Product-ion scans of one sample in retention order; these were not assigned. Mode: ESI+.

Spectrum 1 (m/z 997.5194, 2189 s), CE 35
981.445 : 0.05
980.523 : 0.13
979.553 : 0.14
866.596 : 0.38
865.522 : 1.00
848.570 : 0.10
847.479 : 0.21
785.367 : 0.10
753.530 : 0.04
752.391 : 0.10
734.475 : 0.03
657.415 : 0.14
656.360 : 0.45
570.482 : 0.13
569.395 : 0.58
552.304 : 0.09
524.302 : 0.09
437.243 : 0.03

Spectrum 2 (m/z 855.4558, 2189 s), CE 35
841.860 : 0.04
839.537 : 0.50
838.479 : 0.68
822.501 : 0.23
821.233 : 0.22
710.480 : 0.15
709.390 : 0.23
693.503 : 0.06
692.270 : 0.05
643.389 : 0.60
642.421 : 1.00
638.388 : 0.03
626.354 : 0.07
625.425 : 0.10
611.466 : 0.05
610.294 : 0.13

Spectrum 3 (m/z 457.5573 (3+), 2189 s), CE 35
597.292 : 0.04
564.580 : 0.04
563.863 : 0.05
499.575 : 0.32
470.162 : 0.04
469.141 : 0.15
445.849 : 0.43
443.988 : 0.04
442.987 : 1.00
440.958 : 0.05
439.779 : 0.10
434.127 : 0.06
379.467 : 0.05
378.776 : 0.26
356.103 : 0.10

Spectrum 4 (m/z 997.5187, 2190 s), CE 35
980.481 : 0.10
979.511 : 0.10
865.463 : 1.00
847.495 : 0.21
837.404 : 0.04
785.438 : 0.08
752.500 : 0.09
734.461 : 0.04
656.355 : 0.42
569.467 : 0.60
552.457 : 0.05
524.356 : 0.09
472.358 : 0.03

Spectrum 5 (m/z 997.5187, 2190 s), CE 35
981.412 : 0.09
980.458 : 0.25
979.533 : 0.12
866.583 : 0.74
865.486 : 1.00
848.503 : 0.17
847.508 : 0.22
785.440 : 0.09
752.443 : 0.11
734.356 : 0.05
657.429 : 0.22
656.380 : 0.64
635.259 : 0.05
570.405 : 0.26
569.362 : 0.82
553.436 : 0.05
552.405 : 0.08
524.305 : 0.11

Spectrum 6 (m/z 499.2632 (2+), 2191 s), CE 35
865.473 : 1.00
847.623 : 0.05
785.376 : 0.05
752.439 : 0.35
656.381 : 0.13
569.378 : 0.60
526.364 : 0.05
490.257 : 0.14
472.402 : 0.07
429.185 : 0.34
342.274 : 0.05
246.136 : 0.07
213.031 : 0.04

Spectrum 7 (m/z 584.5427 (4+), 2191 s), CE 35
1994.120 : 0.03
1988.661 : 0.07
1979.880 : 0.04
1963.555 : 0.09
1957.577 : 0.06
1953.366 : 0.03
1924.406 : 0.12
1917.982 : 0.10
1911.612 : 0.04
724.507 : 0.05
692.024 : 1.00
685.960 : 0.48
680.015 : 0.13
674.045 : 0.10
663.958 : 0.04
648.876 : 0.05
643.058 : 0.05
263.240 : 0.08

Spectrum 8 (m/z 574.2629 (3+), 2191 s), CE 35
809.170 : 0.11
780.085 : 0.29
771.205 : 0.17
748.050 : 0.33
747.415 : 1.00
738.519 : 0.70
729.509 : 0.12
666.414 : 0.21
657.364 : 0.10
639.426 : 0.11
624.671 : 0.17
562.589 : 0.34
520.453 : 0.51
514.493 : 0.38
508.490 : 0.08
502.492 : 0.15
492.577 : 0.12
228.135 : 0.13

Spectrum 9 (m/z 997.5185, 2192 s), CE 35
981.623 : 0.04
980.552 : 0.14
979.546 : 0.13
866.496 : 0.39
865.484 : 1.00
848.529 : 0.10
847.471 : 0.20
785.329 : 0.09
760.337 : 0.03
752.374 : 0.08
734.469 : 0.03
657.336 : 0.13
656.382 : 0.48
570.463 : 0.13
569.370 : 0.59
552.307 : 0.08
524.353 : 0.09
437.334 : 0.03

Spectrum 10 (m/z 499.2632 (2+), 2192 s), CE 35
866.509 : 0.03
865.463 : 1.00
847.633 : 0.07
785.465 : 0.05
752.407 : 0.33
656.466 : 0.10
569.379 : 0.79
526.340 : 0.04
490.336 : 0.15
472.246 : 0.07
429.210 : 0.41
342.191 : 0.04
246.157 : 0.06
213.067 : 0.03

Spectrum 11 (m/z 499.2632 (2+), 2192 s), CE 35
866.508 : 0.45
865.465 : 1.00
847.545 : 0.07
785.442 : 0.04
753.479 : 0.10
752.398 : 0.38
657.468 : 0.05
656.414 : 0.11
570.463 : 0.22
569.408 : 0.81
526.324 : 0.07
490.434 : 0.20
472.279 : 0.09
430.330 : 0.06
429.209 : 0.53
342.029 : 0.07
246.108 : 0.09
213.025 : 0.07

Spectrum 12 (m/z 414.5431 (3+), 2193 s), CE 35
499.529 : 1.00
490.505 : 0.07
443.422 : 0.04
442.813 : 0.13
434.220 : 0.07
402.905 : 0.16
388.905 : 0.06
378.924 : 0.10
245.024 : 0.14
217.111 : 0.06

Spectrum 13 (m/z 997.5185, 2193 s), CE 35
982.477 : 0.11
981.564 : 0.21
980.628 : 0.08
867.511 : 1.00
866.498 : 0.79
865.413 : 0.15
849.470 : 0.16
848.522 : 0.13
787.438 : 0.06
786.435 : 0.10
754.536 : 0.11
753.448 : 0.06
658.462 : 0.20
657.415 : 0.39
656.411 : 0.20
571.480 : 0.20
570.449 : 0.40
569.374 : 0.36

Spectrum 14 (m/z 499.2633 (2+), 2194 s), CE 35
866.458 : 0.03
865.481 : 1.00
847.436 : 0.06
785.336 : 0.04
752.381 : 0.39
656.449 : 0.11
569.403 : 0.63
526.453 : 0.05
490.284 : 0.10
481.515 : 0.03
472.290 : 0.06
429.280 : 0.35
342.314 : 0.05
246.181 : 0.08
213.064 : 0.04

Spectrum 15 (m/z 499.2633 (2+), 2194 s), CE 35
866.634 : 0.32
865.527 : 1.00
847.395 : 0.05
785.487 : 0.06
753.413 : 0.10
752.407 : 0.36
656.409 : 0.15
570.401 : 0.15
569.414 : 0.78
526.400 : 0.07
491.105 : 0.05
490.369 : 0.13
472.403 : 0.08
430.234 : 0.08
429.215 : 0.47
342.201 : 0.05
246.210 : 0.09
213.028 : 0.04

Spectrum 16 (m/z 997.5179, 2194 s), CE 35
982.530 : 0.07
981.537 : 0.12
867.486 : 1.00
866.505 : 0.39
865.708 : 0.07
849.485 : 0.22
848.389 : 0.09
787.321 : 0.05
786.287 : 0.05
753.612 : 0.05
736.433 : 0.05
658.509 : 0.28
657.352 : 0.30
656.386 : 0.12
571.502 : 0.17
570.392 : 0.36
569.443 : 0.20
525.365 : 0.05

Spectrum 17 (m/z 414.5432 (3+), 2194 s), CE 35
499.537 : 1.00
490.432 : 0.07
442.967 : 0.21
434.179 : 0.06
402.946 : 0.18
388.801 : 0.06
378.858 : 0.09
245.031 : 0.14
217.086 : 0.06

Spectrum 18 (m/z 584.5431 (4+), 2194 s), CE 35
1992.988 : 0.08
1990.951 : 0.07
1989.473 : 0.03
1983.749 : 0.03
1982.911 : 0.04
1975.842 : 0.16
1961.048 : 0.05
1950.589 : 0.04
1876.117 : 0.04
724.364 : 0.04
692.008 : 1.00
685.978 : 0.52
680.028 : 0.09
674.061 : 0.17
663.970 : 0.04
648.907 : 0.06
642.870 : 0.03
263.179 : 0.07

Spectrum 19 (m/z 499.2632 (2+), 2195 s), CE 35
866.519 : 0.37
865.488 : 1.00
847.502 : 0.04
785.387 : 0.06
753.475 : 0.11
752.370 : 0.37
656.379 : 0.14
570.409 : 0.14
569.387 : 0.74
526.350 : 0.05
490.483 : 0.19
472.405 : 0.09
433.249 : 0.05
430.246 : 0.07
429.205 : 0.49
342.239 : 0.06
246.107 : 0.09
213.013 : 0.03

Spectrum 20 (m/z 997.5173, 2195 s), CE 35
982.462 : 0.12
981.513 : 0.22
980.589 : 0.11
867.578 : 0.71
866.561 : 1.00
865.587 : 0.23
849.595 : 0.14
848.599 : 0.19
786.281 : 0.14
753.571 : 0.08
658.491 : 0.19
657.398 : 0.42
656.352 : 0.21
571.406 : 0.17
570.405 : 0.50
569.399 : 0.38
553.430 : 0.08
525.385 : 0.08

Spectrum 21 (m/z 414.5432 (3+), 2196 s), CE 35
499.530 : 1.00
490.340 : 0.06
442.963 : 0.20
434.193 : 0.08
403.001 : 0.23
388.707 : 0.04
378.850 : 0.11
263.242 : 0.03
244.985 : 0.14
217.051 : 0.07

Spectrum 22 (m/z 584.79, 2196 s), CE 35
573.496 : 0.16
571.710 : 0.13
571.063 : 0.05
565.981 : 0.09
564.293 : 0.05
544.253 : 0.15
543.404 : 0.33
539.249 : 0.10
530.152 : 0.06
529.238 : 0.21
523.323 : 0.29
489.058 : 0.05
480.339 : 0.05
448.121 : 0.07
445.066 : 0.07
392.431 : 0.06
264.225 : 0.10
263.218 : 1.00

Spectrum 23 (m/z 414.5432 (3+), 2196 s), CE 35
500.534 : 0.08
499.560 : 1.00
490.641 : 0.09
442.961 : 0.22
434.201 : 0.07
403.024 : 0.25
388.810 : 0.06
379.017 : 0.13
245.079 : 0.17
217.110 : 0.07

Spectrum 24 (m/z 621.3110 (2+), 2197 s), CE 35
980.652 : 0.42
979.551 : 1.00
867.608 : 0.19
842.518 : 0.12
757.614 : 0.21
756.502 : 0.61
612.633 : 0.43
603.703 : 0.09
564.575 : 0.09
563.840 : 0.23
554.875 : 0.11
547.861 : 0.10
499.480 : 0.44
494.420 : 0.11
490.553 : 0.14
358.155 : 0.09
263.191 : 0.28
245.083 : 0.23

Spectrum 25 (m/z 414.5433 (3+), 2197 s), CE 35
500.432 : 0.07
499.536 : 1.00
490.526 : 0.07
442.979 : 0.19
434.165 : 0.05
402.992 : 0.18
388.901 : 0.06
378.878 : 0.09
245.067 : 0.17
217.138 : 0.06

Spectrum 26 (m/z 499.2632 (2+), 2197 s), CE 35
867.636 : 0.10
866.529 : 1.00
865.524 : 0.88
785.414 : 0.07
753.367 : 0.31
752.388 : 0.32
657.367 : 0.10
656.402 : 0.13
571.541 : 0.06
570.413 : 0.42
569.366 : 0.83
526.316 : 0.06
490.576 : 0.30
472.325 : 0.08
430.244 : 0.21
429.267 : 0.54
342.209 : 0.09
246.134 : 0.11

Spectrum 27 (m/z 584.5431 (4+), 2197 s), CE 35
1997.807 : 0.08
1988.485 : 0.09
1985.260 : 0.05
1930.353 : 0.03
1867.739 : 0.11
724.357 : 0.04
691.910 : 1.00
685.968 : 0.56
679.972 : 0.09
673.970 : 0.15
663.943 : 0.08
648.985 : 0.07
642.859 : 0.03
263.192 : 0.09

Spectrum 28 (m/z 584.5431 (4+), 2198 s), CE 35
1981.189 : 0.09
1968.018 : 0.05
724.402 : 0.03
692.101 : 1.00
686.091 : 0.54
680.094 : 0.10
674.149 : 0.13
663.964 : 0.03
649.036 : 0.08
643.034 : 0.04
263.124 : 0.07

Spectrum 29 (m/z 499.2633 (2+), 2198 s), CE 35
867.537 : 0.19
866.534 : 1.00
865.499 : 0.78
754.512 : 0.05
753.409 : 0.35
752.416 : 0.31
657.419 : 0.09
656.436 : 0.09
570.429 : 0.51
569.387 : 0.77
526.295 : 0.08
490.607 : 0.32
472.423 : 0.07
430.228 : 0.23
429.232 : 0.52
342.203 : 0.06
246.209 : 0.11
213.046 : 0.05

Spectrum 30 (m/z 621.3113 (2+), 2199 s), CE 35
980.592 : 0.33
979.552 : 1.00
868.497 : 0.09
867.608 : 0.18
842.508 : 0.12
757.578 : 0.17
756.477 : 0.57
612.724 : 0.59
603.890 : 0.12
564.085 : 0.38
555.062 : 0.17
547.780 : 0.14
499.477 : 0.41
490.650 : 0.09
434.208 : 0.13
358.134 : 0.11
263.211 : 0.29
245.100 : 0.15

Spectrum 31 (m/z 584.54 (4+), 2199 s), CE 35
1970.010 : 0.04
1957.105 : 0.10
1954.217 : 0.13
1942.270 : 0.10
1936.962 : 0.04
1910.017 : 0.05
1881.393 : 0.03
691.880 : 1.00
685.994 : 0.57
679.927 : 0.12
673.934 : 0.14
663.941 : 0.05
648.898 : 0.05
571.303 : 0.03
263.185 : 0.09

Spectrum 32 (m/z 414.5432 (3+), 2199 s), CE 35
500.503 : 0.08
499.606 : 1.00
490.516 : 0.07
442.987 : 0.19
434.620 : 0.04
402.927 : 0.18
389.006 : 0.06
378.890 : 0.11
245.033 : 0.17
217.081 : 0.08

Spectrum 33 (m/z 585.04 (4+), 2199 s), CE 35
1990.273 : 0.05
1968.059 : 0.14
1930.785 : 0.04
693.008 : 0.03
692.081 : 1.00
686.057 : 0.54
680.146 : 0.11
673.998 : 0.13
664.430 : 0.05
648.955 : 0.05
263.106 : 0.08

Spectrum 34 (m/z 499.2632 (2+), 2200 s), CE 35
867.556 : 0.19
866.470 : 1.00
865.464 : 0.92
753.445 : 0.28
752.402 : 0.33
657.400 : 0.09
656.400 : 0.16
571.534 : 0.08
570.397 : 0.48
569.373 : 0.92
526.234 : 0.09
490.955 : 0.19
490.287 : 0.15
472.289 : 0.10
430.250 : 0.21
429.246 : 0.61
342.185 : 0.07
246.120 : 0.10

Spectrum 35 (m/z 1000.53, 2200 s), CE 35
983.549 : 0.12
982.419 : 0.24
868.530 : 1.00
867.682 : 0.50
866.658 : 0.24
850.440 : 0.22
849.414 : 0.12
787.427 : 0.08
659.449 : 0.18
658.436 : 0.23
657.597 : 0.18
656.677 : 0.08
572.489 : 0.21
571.393 : 0.30
570.351 : 0.26
569.411 : 0.10
553.385 : 0.06
525.434 : 0.06

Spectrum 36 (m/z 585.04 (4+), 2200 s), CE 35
724.413 : 0.03
692.055 : 1.00
686.121 : 0.67
680.245 : 0.14
674.059 : 0.17
664.066 : 0.06
649.030 : 0.06
643.026 : 0.05
571.305 : 0.05
543.722 : 0.03
263.227 : 0.10

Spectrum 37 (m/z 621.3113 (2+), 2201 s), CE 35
980.576 : 0.42
979.532 : 1.00
884.534 : 0.10
868.440 : 0.11
867.513 : 0.24
842.526 : 0.12
785.433 : 0.16
757.368 : 0.16
756.458 : 0.57
612.673 : 0.40
564.052 : 0.24
554.950 : 0.13
547.849 : 0.13
500.039 : 0.13
499.407 : 0.37
434.179 : 0.15
263.236 : 0.28
244.896 : 0.19

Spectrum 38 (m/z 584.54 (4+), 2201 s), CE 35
1975.857 : 0.03
1960.181 : 0.07
691.889 : 1.00
685.901 : 0.53
679.894 : 0.12
673.898 : 0.20
663.887 : 0.06
648.913 : 0.05
642.800 : 0.04
263.233 : 0.09

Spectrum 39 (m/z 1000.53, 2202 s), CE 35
983.512 : 0.12
982.548 : 0.21
868.504 : 1.00
867.525 : 0.66
866.515 : 0.19
850.561 : 0.25
849.517 : 0.11
848.601 : 0.09
787.461 : 0.07
755.626 : 0.08
659.469 : 0.18
658.413 : 0.30
657.460 : 0.21
656.510 : 0.10
572.416 : 0.17
571.438 : 0.35
570.430 : 0.29
569.381 : 0.14

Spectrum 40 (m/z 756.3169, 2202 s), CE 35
739.320 : 0.07
738.133 : 0.07
658.383 : 1.00
641.417 : 0.07
640.353 : 0.04
609.269 : 0.08
556.193 : 0.09
511.299 : 0.15
458.349 : 0.13
443.126 : 0.04
345.225 : 0.04

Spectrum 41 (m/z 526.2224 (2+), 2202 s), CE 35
920.329 : 0.06
919.499 : 0.18
918.416 : 0.06
839.378 : 0.06
822.325 : 0.07
821.189 : 0.06
806.425 : 0.05
804.311 : 0.06
710.390 : 0.05
517.961 : 1.00
517.215 : 0.28
510.910 : 0.48
508.747 : 0.12
503.555 : 0.12
489.480 : 0.08
488.784 : 0.18
460.609 : 0.06
446.319 : 0.08

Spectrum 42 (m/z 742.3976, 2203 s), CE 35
724.541 : 0.11
723.871 : 0.06
643.469 : 0.32
595.334 : 1.00
577.387 : 0.14
567.421 : 0.32
550.571 : 0.04
496.343 : 0.83
478.353 : 0.15
468.355 : 0.21
464.199 : 0.05
451.525 : 0.05
450.278 : 0.05
397.290 : 0.32
383.241 : 0.15
369.341 : 0.07
365.247 : 0.05
284.212 : 0.19

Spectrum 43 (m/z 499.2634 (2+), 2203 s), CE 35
868.538 : 0.12
867.508 : 0.92
866.543 : 1.00
865.668 : 0.20
754.479 : 0.23
753.454 : 0.31
752.563 : 0.12
658.526 : 0.08
657.460 : 0.12
571.412 : 0.39
570.384 : 0.68
569.371 : 0.48
491.888 : 0.07
491.064 : 0.42
431.242 : 0.12
430.274 : 0.43
429.170 : 0.39
246.156 : 0.10

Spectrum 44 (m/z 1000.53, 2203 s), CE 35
983.522 : 0.14
982.549 : 0.22
868.490 : 1.00
867.540 : 0.57
866.499 : 0.20
850.624 : 0.22
849.582 : 0.11
848.609 : 0.07
788.343 : 0.06
787.463 : 0.07
755.268 : 0.07
659.361 : 0.20
658.437 : 0.28
657.378 : 0.19
572.359 : 0.21
571.436 : 0.38
570.400 : 0.28
569.295 : 0.12

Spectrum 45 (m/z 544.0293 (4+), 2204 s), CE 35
1966.051 : 0.05
670.292 : 0.03
637.939 : 1.00
595.075 : 0.09
263.209 : 0.06

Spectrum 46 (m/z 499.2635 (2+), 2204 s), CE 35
868.505 : 0.10
867.526 : 0.80
866.634 : 1.00
865.984 : 0.59
754.390 : 0.19
753.449 : 0.40
752.437 : 0.16
657.392 : 0.14
656.374 : 0.08
571.396 : 0.23
570.379 : 0.79
569.373 : 0.51
491.439 : 0.18
490.758 : 0.30
431.206 : 0.10
430.217 : 0.39
429.245 : 0.40
246.060 : 0.08

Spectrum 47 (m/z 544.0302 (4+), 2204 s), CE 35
1999.916 : 0.17
1983.388 : 0.06
1933.467 : 0.04
637.912 : 1.00
594.898 : 0.07
263.157 : 0.08

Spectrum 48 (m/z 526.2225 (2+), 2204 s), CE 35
920.571 : 0.05
919.427 : 0.17
918.330 : 0.08
839.316 : 0.08
822.348 : 0.04
821.228 : 0.04
806.391 : 0.07
803.358 : 0.05
710.426 : 0.05
623.279 : 0.03
518.347 : 0.28
517.648 : 1.00
510.883 : 0.31
508.712 : 0.10
504.120 : 0.09
501.891 : 0.04
489.061 : 0.20
446.241 : 0.05

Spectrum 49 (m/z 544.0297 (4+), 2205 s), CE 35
1987.985 : 0.05
1955.177 : 0.03
670.390 : 0.04
637.960 : 1.00
594.983 : 0.07
263.103 : 0.06

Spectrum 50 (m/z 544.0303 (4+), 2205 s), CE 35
670.269 : 0.04
637.851 : 1.00
631.815 : 0.03
594.906 : 0.07
263.183 : 0.05

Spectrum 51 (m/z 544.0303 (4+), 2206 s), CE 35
1988.105 : 0.04
1933.113 : 0.05
670.358 : 0.03
638.084 : 1.00
632.146 : 0.03
595.223 : 0.07
263.188 : 0.05

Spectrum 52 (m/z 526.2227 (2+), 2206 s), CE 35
919.483 : 0.20
918.479 : 0.08
822.374 : 0.06
821.334 : 0.05
806.291 : 0.07
710.398 : 0.05
623.141 : 0.05
518.419 : 0.20
517.691 : 1.00
516.663 : 0.13
511.382 : 0.12
510.697 : 0.33
508.713 : 0.13
503.946 : 0.09
488.952 : 0.29
460.560 : 0.07
446.342 : 0.06
431.319 : 0.06

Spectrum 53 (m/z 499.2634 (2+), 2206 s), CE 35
868.602 : 0.15
867.561 : 1.00
866.621 : 0.99
865.770 : 0.22
786.380 : 0.08
754.423 : 0.28
753.432 : 0.33
752.429 : 0.10
657.433 : 0.14
571.401 : 0.30
570.386 : 0.62
569.412 : 0.45
491.042 : 0.36
434.067 : 0.07
431.209 : 0.11
430.208 : 0.39
429.205 : 0.35
246.169 : 0.08

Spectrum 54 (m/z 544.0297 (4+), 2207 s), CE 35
1996.014 : 0.04
1992.845 : 0.05
1940.330 : 0.04
670.473 : 0.04
638.039 : 1.00
595.320 : 0.04
594.710 : 0.04
263.131 : 0.05

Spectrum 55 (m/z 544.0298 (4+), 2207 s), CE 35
1956.549 : 0.04
1935.845 : 0.04
670.434 : 0.05
638.390 : 1.00
637.736 : 0.57
632.008 : 0.04
594.893 : 0.09
263.136 : 0.09

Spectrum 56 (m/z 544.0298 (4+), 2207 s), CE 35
670.290 : 0.04
637.898 : 1.00
631.874 : 0.03
594.876 : 0.05
263.087 : 0.05

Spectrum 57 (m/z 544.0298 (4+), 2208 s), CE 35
1970.086 : 0.03
638.233 : 1.00
637.606 : 0.09
594.928 : 0.08
263.164 : 0.06

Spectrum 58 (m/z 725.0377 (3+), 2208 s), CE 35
1992.862 : 0.09
1987.643 : 0.18
1981.468 : 0.03
1974.567 : 0.03
1968.560 : 0.05
986.411 : 0.06
976.406 : 0.05
957.775 : 0.04
957.067 : 0.32
956.372 : 1.00
892.698 : 0.04
891.766 : 0.16
855.331 : 0.10
670.447 : 0.09
658.493 : 0.05
638.117 : 0.04
599.523 : 0.08
263.156 : 0.04

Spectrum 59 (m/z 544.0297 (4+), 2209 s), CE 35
670.521 : 0.05
638.106 : 1.00
595.138 : 0.08
263.219 : 0.06

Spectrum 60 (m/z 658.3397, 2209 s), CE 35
414.272 : 1.00
396.133 : 0.38
386.348 : 0.10
368.219 : 0.09
351.194 : 0.13
297.097 : 0.09
252.069 : 0.05
245.137 : 0.16

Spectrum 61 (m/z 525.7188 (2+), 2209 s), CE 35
919.416 : 0.18
918.414 : 0.28
822.503 : 0.07
806.462 : 0.09
803.413 : 0.06
792.441 : 0.06
517.840 : 0.59
517.031 : 0.31
510.785 : 1.00
508.736 : 0.11
503.789 : 0.20
502.189 : 0.20
494.807 : 0.11
488.835 : 0.54
480.042 : 0.08
460.803 : 0.11
446.266 : 0.14
431.352 : 0.13

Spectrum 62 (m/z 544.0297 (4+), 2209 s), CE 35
1964.846 : 0.04
1962.997 : 0.03
1942.310 : 0.04
638.309 : 1.00
637.695 : 0.38
595.101 : 0.10
263.110 : 0.07

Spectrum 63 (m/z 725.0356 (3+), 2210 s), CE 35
1995.279 : 0.06
1990.393 : 0.03
1989.484 : 0.05
1971.790 : 0.11
1960.445 : 0.04
986.331 : 0.04
977.556 : 0.04
976.544 : 0.05
957.181 : 0.24
956.351 : 1.00
947.437 : 0.04
892.333 : 0.08
891.561 : 0.07
855.361 : 0.14
670.260 : 0.10
657.985 : 0.05
599.603 : 0.07
263.144 : 0.04

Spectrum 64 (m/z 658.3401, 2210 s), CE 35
640.354 : 0.04
414.322 : 1.00
396.233 : 0.43
386.314 : 0.13
368.214 : 0.05
351.193 : 0.15
297.176 : 0.09
252.134 : 0.06
245.187 : 0.08

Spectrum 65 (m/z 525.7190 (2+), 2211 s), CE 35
919.463 : 0.08
918.399 : 0.32
822.329 : 0.09
806.348 : 0.08
805.305 : 0.08
792.282 : 0.09
517.690 : 0.47
516.579 : 0.18
511.341 : 0.12
510.730 : 1.00
509.911 : 0.15
503.816 : 0.26
502.057 : 0.21
494.759 : 0.09
488.770 : 0.74
460.904 : 0.08
446.394 : 0.14
431.403 : 0.14

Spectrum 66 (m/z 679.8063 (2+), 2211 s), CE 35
1193.739 : 0.05
1124.319 : 0.07
1043.522 : 1.00
1026.783 : 0.06
832.546 : 0.32
794.395 : 0.07
737.526 : 0.31
671.004 : 0.06
662.265 : 0.12
634.486 : 0.07
632.614 : 0.05
631.058 : 0.31
624.360 : 0.05
622.289 : 0.45
604.483 : 0.07
527.232 : 0.17
502.293 : 0.04
315.977 : 0.13

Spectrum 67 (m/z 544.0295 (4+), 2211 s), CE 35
1941.423 : 0.04
670.539 : 0.04
638.103 : 1.00
595.061 : 0.06
263.158 : 0.06

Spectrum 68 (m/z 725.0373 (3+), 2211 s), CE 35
1997.684 : 0.15
1984.560 : 0.05
1980.332 : 0.04
1979.693 : 0.07
1973.002 : 0.11
1968.054 : 0.12
1947.451 : 0.05
1917.407 : 0.19
986.310 : 0.05
976.495 : 0.04
957.091 : 0.35
956.352 : 1.00
891.982 : 0.11
855.318 : 0.09
670.453 : 0.08
657.976 : 0.06
599.540 : 0.06
263.243 : 0.05

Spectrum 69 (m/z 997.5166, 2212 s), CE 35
980.481 : 0.10
979.506 : 0.09
865.497 : 1.00
847.499 : 0.25
837.524 : 0.03
785.373 : 0.08
760.385 : 0.05
752.387 : 0.08
734.559 : 0.03
656.383 : 0.40
569.423 : 0.54
552.438 : 0.06
524.326 : 0.08
437.363 : 0.04

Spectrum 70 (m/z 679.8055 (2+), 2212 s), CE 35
1211.644 : 0.04
1124.658 : 0.05
1043.524 : 1.00
1026.597 : 0.07
1025.437 : 0.08
832.438 : 0.35
794.468 : 0.09
737.394 : 0.45
719.532 : 0.04
670.779 : 0.04
662.285 : 0.08
661.401 : 0.05
631.445 : 0.03
630.842 : 0.08
622.240 : 0.30
565.104 : 0.08
527.124 : 0.15
316.035 : 0.13

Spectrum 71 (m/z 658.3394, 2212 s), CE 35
414.284 : 1.00
396.182 : 0.38
386.255 : 0.11
368.041 : 0.07
351.066 : 0.09
297.119 : 0.08
252.014 : 0.04
245.156 : 0.11

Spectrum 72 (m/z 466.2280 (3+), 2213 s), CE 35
646.935 : 0.06
642.164 : 0.04
585.530 : 1.00
455.038 : 0.11
227.977 : 0.05
200.100 : 0.04

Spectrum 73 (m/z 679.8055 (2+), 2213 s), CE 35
1044.479 : 0.25
1043.476 : 1.00
1026.495 : 0.06
1025.640 : 0.07
833.521 : 0.05
832.444 : 0.33
794.430 : 0.09
738.315 : 0.08
737.334 : 0.35
670.983 : 0.08
662.178 : 0.10
631.580 : 0.04
630.872 : 0.04
623.300 : 0.03
622.290 : 0.30
565.281 : 0.08
527.310 : 0.17
316.041 : 0.10

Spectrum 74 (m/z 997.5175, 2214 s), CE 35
980.500 : 0.07
979.584 : 0.12
865.480 : 1.00
847.492 : 0.20
785.431 : 0.08
760.307 : 0.03
752.521 : 0.07
734.386 : 0.04
656.352 : 0.43
569.345 : 0.50
552.360 : 0.07
524.368 : 0.08

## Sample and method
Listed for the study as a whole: food metagenome, blank sample
Acquired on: LTQ-FT (Thermo Fisher Scientific)
Run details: organism: food metagenome; food: Lactic acid bacteria beverages
Data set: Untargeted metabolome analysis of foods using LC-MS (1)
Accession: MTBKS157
